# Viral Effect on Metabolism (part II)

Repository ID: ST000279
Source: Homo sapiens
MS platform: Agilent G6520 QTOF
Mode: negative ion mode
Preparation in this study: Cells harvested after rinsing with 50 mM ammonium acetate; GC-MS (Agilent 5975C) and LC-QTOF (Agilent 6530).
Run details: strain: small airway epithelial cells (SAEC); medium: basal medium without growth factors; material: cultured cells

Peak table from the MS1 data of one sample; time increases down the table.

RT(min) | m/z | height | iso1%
5.70 | 212.074 | 8.8e2 | -
5.72 | 138.941 | 2.1e3 | -
5.72 | 217.004 | 8.8e2 | -
5.72 | 271.159 | 8.4e2 | -
5.74 | 248.050 | 1.5e3 | -
5.74 | 204.914 | 1.2e3 | -
5.74 | 307.010 | 1.2e3 | -
5.74 | 271.012 | 1.1e3 | -
5.75 | 132.996 | 1.1e3 | -
5.75 | 250.034 | 9.7e2 | -
5.75 | 185.155 | 7.9e2 | -
5.77 | 194.986 | 1.3e3 | -
5.77 | 234.046 | 1.1e3 | -
5.80 | 125.007 | 1.7e3 | -
5.80 | 347.011 | 1.7e3 | -
5.80 | 311.166 | 1.2e3 | -
5.80 | 158.128 | 1.0e3 | -
5.80 | 389.000 | 9.8e2 | -
5.80 | 285.266 | 9.1e2 | -
5.80 | 581.364 | 8.5e2 | 53
5.80 | 336.327 | 8.0e2 | -
5.80 | 1031.979 | 7.9e2 | -
5.82 | 174.959 | 1.2e3 | -
5.82 | 234.998 | 1.0e3 | -
5.84 | 265.147 | 1.2e3 | -
5.84 | 165.022 | 1.1e3 | -
5.84 | 416.266 | 9.1e2 | -
5.84 | 205.160 | 8.7e2 | -
5.85 | 248.047 | 1.5e3 | -
5.85 | 448.259 | 8.5e2 | -
5.85 | 432.263 | 8.5e2 | -
5.87 | 287.101 | 8.9e2 | -
5.89 | 165.020 | 1.1e3 | -
5.89 | 245.042 | 9.5e2 | -
5.90 | 341.030 | 9.6e2 | -
5.92 | 155.947 | 9.7e2 | -
5.94 | 269.246 | 1.6e3 | -
5.94 | 307.011 | 1.2e3 | -
5.95 | 255.026 | 2.0e3 | -
5.95 | 311.169 | 1.3e3 | -
5.95 | 276.050 | 1.0e3 | -
5.95 | 245.039 | 1.0e3 | -
5.95 | 388.814 | 9.9e2 | -
5.95 | 185.154 | 8.6e2 | -
5.97 | 212.075 | 1.0e3 | -
5.99 | 345.090 | 1.2e3 | -
5.99 | 433.295 | 1.0e3 | -
6.00 | 305.022 | 9.4e2 | -
6.04 | 194.934 | 1.5e3 | -
6.04 | 351.091 | 1.0e3 | -
6.04 | 217.073 | 8.8e2 | -
6.05 | 269.042 | 1.1e3 | -
6.05 | 339.202 | 1.0e3 | -
6.05 | 447.271 | 9.0e2 | -
6.07 | 263.048 | 1.7e3 | -
6.07 | 291.100 | 1.2e3 | -
6.07 | 265.150 | 1.1e3 | -
6.07 | 250.146 | 1.0e3 | -
6.09 | 327.015 | 1.4e3 | -
6.10 | 316.061 | 1.0e3 | -
6.12 | 248.049 | 1.6e3 | -
6.12 | 245.042 | 9.1e2 | -
6.12 | 318.149 | 8.5e2 | -
6.14 | 344.988 | 1.2e3 | -
6.14 | 345.086 | 1.0e3 | -
6.14 | 244.985 | 9.6e2 | -
6.14 | 165.023 | 8.3e2 | -
6.15 | 341.025 | 1.0e3 | -
6.15 | 386.816 | 8.5e2 | -
6.15 | 185.152 | 8.4e2 | -
6.17 | 339.033 | 2.0e3 | -
6.19 | 268.154 | 1.1e3 | -
6.19 | 419.237 | 1.0e3 | -
6.20 | 605.997 | 1.2e3 | -
6.22 | 345.091 | 1.3e3 | -
6.22 | 233.152 | 8.0e2 | -
6.24 | 262.073 | 1.4e3 | -
6.25 | 135.032 | 1.8e3 | -
6.25 | 255.027 | 1.7e3 | -
6.25 | 234.047 | 1.1e3 | -
6.25 | 691.975 | 8.5e2 | -
6.27 | 204.913 | 1.2e3 | -
6.27 | 169.086 | 1.2e3 | -
6.29 | 263.042 | 1.7e3 | -
6.29 | 344.983 | 1.3e3 | -
6.29 | 287.097 | 1.2e3 | -
6.29 | 315.253 | 8.7e2 | -
6.30 | 275.105 | 1.7e3 | -
6.30 | 110.976 | 1.2e3 | -
6.32 | 263.047 | 1.6e3 | -
6.32 | 217.071 | 1.1e3 | -
6.32 | 351.092 | 9.9e2 | -
6.32 | 212.073 | 9.4e2 | -
6.35 | 276.050 | 9.3e2 | -
6.37 | 248.050 | 1.6e3 | -
6.37 | 210.921 | 1.1e3 | -
6.37 | 165.021 | 1.0e3 | -
6.37 | 156.951 | 9.7e2 | -
6.39 | 286.913 | 1.1e3 | -
6.39 | 194.983 | 1.1e3 | -
